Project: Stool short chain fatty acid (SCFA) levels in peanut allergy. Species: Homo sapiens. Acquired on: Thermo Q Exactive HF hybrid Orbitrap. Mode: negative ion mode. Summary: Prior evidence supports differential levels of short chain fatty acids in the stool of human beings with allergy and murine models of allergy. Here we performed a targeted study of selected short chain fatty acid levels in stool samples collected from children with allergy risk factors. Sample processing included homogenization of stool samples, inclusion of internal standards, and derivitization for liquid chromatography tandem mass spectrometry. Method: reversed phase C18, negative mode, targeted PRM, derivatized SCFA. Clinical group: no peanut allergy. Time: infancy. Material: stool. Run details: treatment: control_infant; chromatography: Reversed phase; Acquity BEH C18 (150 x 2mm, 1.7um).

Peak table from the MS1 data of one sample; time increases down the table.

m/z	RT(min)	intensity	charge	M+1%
168.0022	4.02	2.6e4	-	-
171.1021	4.02	2.3e4	-	-
163.0394	4.02	2.0e4	-	-
224.9992	4.02	1.3e4	-	-
179.0709	4.02	1.1e4	-	-
165.0187	4.02	1.1e4	-	-
199.0973	4.02	1.1e4	-	-
211.1339	4.02	8.7e3	-	-
179.0345	4.02	7.2e3	-	-
195.0601	4.02	6.5e3	-	-
153.0550	4.02	6.2e3	-	-
172.0975	4.02	5.6e3	-	-
164.0347	4.02	1.3e4	-	-
177.0552	4.02	7.6e3	-	-
208.0726	4.03	2.2e4	-	-
437.8143	4.06	2.8e4	-	-
185.9157	4.06	2.7e4	-	-
223.9022	4.06	2.6e4	-	-
388.8424	4.06	2.4e4	-	-
326.8550	4.06	2.3e4	-	-
385.8340	4.06	2.3e4	-	-
152.9247	4.06	2.2e4	-	-
420.8601	4.06	2.1e4	-	-
325.8445	4.06	2.1e4	-	-
233.8563	4.06	2.1e4	-	-
294.8311	4.06	2.1e4	-	-
279.8615	4.06	2.0e4	-	-
320.8914	4.06	2.0e4	-	-
278.8536	4.06	1.9e4	-	-
453.7870	4.06	1.9e4	-	-
171.9464	4.06	1.6e4	-	-
358.8204	4.06	1.6e4	-	-
258.8571	4.06	1.6e4	-	-
251.8224	4.06	1.5e4	-	-
388.8010	4.06	1.3e4	-	-
337.8629	4.06	1.3e4	-	-
248.9221	4.06	1.3e4	-	-
202.9288	4.06	1.3e4	-	-
381.7876	4.06	1.3e4	-	-
314.8511	4.06	1.3e4	-	-
425.8459	4.06	1.2e4	-	-
236.8780	4.06	1.2e4	-	-
383.8577	4.06	1.1e4	-	-
266.8550	4.06	1.1e4	-	-
468.8179	4.06	1.1e4	-	-
441.8365	4.06	8.0e3	-	-
297.8276	4.06	2.8e4	-	-
311.8340	4.06	2.7e4	-	-
332.8473	4.06	2.7e4	-	-
379.8214	4.06	2.6e4	-	-
357.8392	4.06	2.6e4	-	-
378.7793	4.06	2.4e4	-	-
256.8468	4.06	2.3e4	-	-
242.8876	4.06	2.2e4	-	-
265.9109	4.06	2.2e4	-	-
195.9243	4.06	2.2e4	-	-
150.9337	4.06	2.2e4	-	-
300.9192	4.06	2.1e4	-	-
397.8265	4.06	2.1e4	-	-
423.8506	4.06	2.1e4	-	-
446.7667	4.06	2.0e4	-	-
201.9059	4.06	2.0e4	-	-
312.8600	4.06	1.9e4	-	-
235.9922	4.06	1.8e4	-	-
237.8881	4.06	1.8e4	-	-
220.8491	4.06	1.8e4	-	-
408.8485	4.06	1.8e4	-	-
247.9626	4.06	1.6e4	-	-
453.8218	4.06	1.6e4	-	-
408.8424	4.06	1.6e4	-	-
161.9129	4.06	1.4e4	-	-
426.8294	4.06	1.3e4	-	-
288.8593	4.06	1.2e4	-	-
391.8609	4.06	1.2e4	-	-
283.9473	4.06	1.2e4	-	-
455.8222	4.06	1.1e4	-	-
200.8805	4.06	1.0e4	-	-
382.8621	4.06	8.4e3	-	-
186.9336	4.07	2.7e4	-	-
286.9085	4.07	2.7e4	-	-
262.8516	4.07	2.6e4	-	-
174.8866	4.07	2.6e4	-	-
498.7849	4.07	2.4e4	-	-
306.8596	4.07	2.1e4	-	-
165.8938	4.07	2.0e4	-	-
259.8563	4.07	2.0e4	-	-
325.8685	4.07	2.0e4	-	-
160.8920	4.07	2.0e4	-	-
392.8705	4.07	2.0e4	-	-
387.8347	4.07	1.9e4	-	-
373.8488	4.07	1.9e4	-	-
274.8593	4.07	1.9e4	-	-
439.8152	4.07	1.8e4	-	-
195.9068	4.07	1.6e4	-	-
447.8277	4.07	1.6e4	-	-
484.8350	4.07	1.5e4	-	-
268.8688	4.07	1.4e4	-	-
365.8152	4.07	1.4e4	-	-
324.8469	4.07	1.3e4	-	-
378.8527	4.07	1.2e4	-	-
218.9237	4.07	1.2e4	-	-
322.8638	4.07	1.2e4	-	-
198.8945	4.07	1.2e4	-	-
419.8559	4.07	1.1e4	-	-
312.8653	4.07	1.1e4	-	-
201.8949	4.07	1.1e4	-	-
157.9306	4.07	1.0e4	-	-
273.9189	4.07	2.0e4	-	-
159.8932	4.07	2.0e4	-	-
199.9210	4.07	1.8e4	-	-
410.8431	4.07	1.5e4	-	-
211.9143	4.07	1.4e4	-	-
219.9500	4.07	1.3e4	-	-
308.8568	4.07	1.1e4	-	-
234.9342	4.07	1.1e4	-	-
441.8098	4.07	1.1e4	-	-
374.8472	4.07	9.5e3	-	-
211.9080	4.07	9.3e3	-	-
313.8500	4.07	8.8e3	-	-
249.9422	4.08	2.1e4	-	-
156.8941	4.08	1.7e4	-	-
158.8924	4.08	1.5e4	-	-
353.8572	4.08	1.4e4	-	-
179.9022	4.08	1.3e4	-	-
316.8703	4.08	1.0e4	-	-
193.9241	4.08	1.0e4	-	-
351.8681	4.08	9.6e3	-	-
264.9097	4.08	2.6e4	-	-
213.8730	4.08	2.3e4	-	-
263.8897	4.08	1.9e4	-	-
398.8873	4.08	1.9e4	-	-
464.8794	4.08	1.5e4	-	-
289.8907	4.08	1.3e4	-	-
159.9462	4.08	1.1e4	-	-
175.9412	4.08	1.1e4	-	-
209.9291	4.08	9.5e3	-	-
292.9093	4.09	2.1e4	-	-
418.8464	4.09	1.9e4	-	-
198.9212	4.09	1.8e4	-	-
198.8850	4.09	1.7e4	-	-
277.9069	4.09	1.5e4	-	-
266.8732	4.09	1.5e4	-	-
201.9421	4.09	1.3e4	-	-
492.8064	4.09	1.2e4	-	-
300.9096	4.09	1.1e4	-	-
351.9013	4.09	1.0e4	-	-
184.8967	4.09	9.9e3	-	-
360.8816	4.09	9.0e3	-	-
495.8468	4.09	7.6e3	-	-
333.8948	4.09	2.8e4	-	-
159.8861	4.09	2.4e4	-	-
235.9893	4.09	2.2e4	-	-
207.9838	4.09	1.8e4	-	-
174.9961	4.09	1.7e4	-	-
315.8642	4.09	1.5e4	-	-
170.8326	4.09	1.4e4	-	-
349.9020	4.09	1.1e4	-	-
307.8910	4.10	2.6e4	-	-
261.8927	4.10	2.3e4	-	-
430.8632	4.10	1.7e4	-	-
194.9326	4.10	1.5e4	-	-
325.9069	4.10	1.5e4	-	-
282.9540	4.10	1.5e4	-	-
287.9061	4.10	1.5e4	-	-
183.9127	4.10	1.4e4	-	-
184.8951	4.10	1.2e4	-	-
465.8247	4.10	1.1e4	-	-
305.9003	4.10	8.6e3	-	-
375.8785	4.10	2.7e4	-	-
369.8612	4.10	1.7e4	-	-
399.9205	4.10	1.5e4	-	-
318.8755	4.10	1.5e4	-	-
286.9126	4.10	1.4e4	-	-
327.9744	4.10	1.4e4	-	-
326.8803	4.10	8.6e3	-	-
262.9207	4.10	8.4e3	-	-
200.9978	4.10	8.4e3	-	-
159.8593	4.11	2.1e4	-	-
458.8626	4.11	2.0e4	-	-
319.8897	4.11	1.3e4	-	-
184.8893	4.11	1.2e4	-	-
291.8655	4.11	1.1e4	-	-
168.8357	4.11	9.0e3	-	-
271.9250	4.11	2.7e4	-	-
367.9070	4.11	2.5e4	-	-
223.9020	4.11	1.7e4	-	-
233.9358	4.11	1.5e4	-	-
415.8673	4.11	1.1e4	-	-
154.9229	4.11	1.1e4	-	-
383.8520	4.11	1.1e4	-	-
414.8290	4.11	9.8e3	-	-
295.8821	4.11	9.4e3	-	-
273.9236	4.11	2.0e4	-	-
410.8131	4.11	1.5e4	-	-
332.8974	4.11	1.2e4	-	-
435.8947	4.11	1.1e4	-	-
267.9092	4.11	9.9e3	-	-
182.9881	4.11	9.1e3	-	-
281.0895	4.11	8.3e3	-	-
235.8619	4.12	2.6e4	-	-
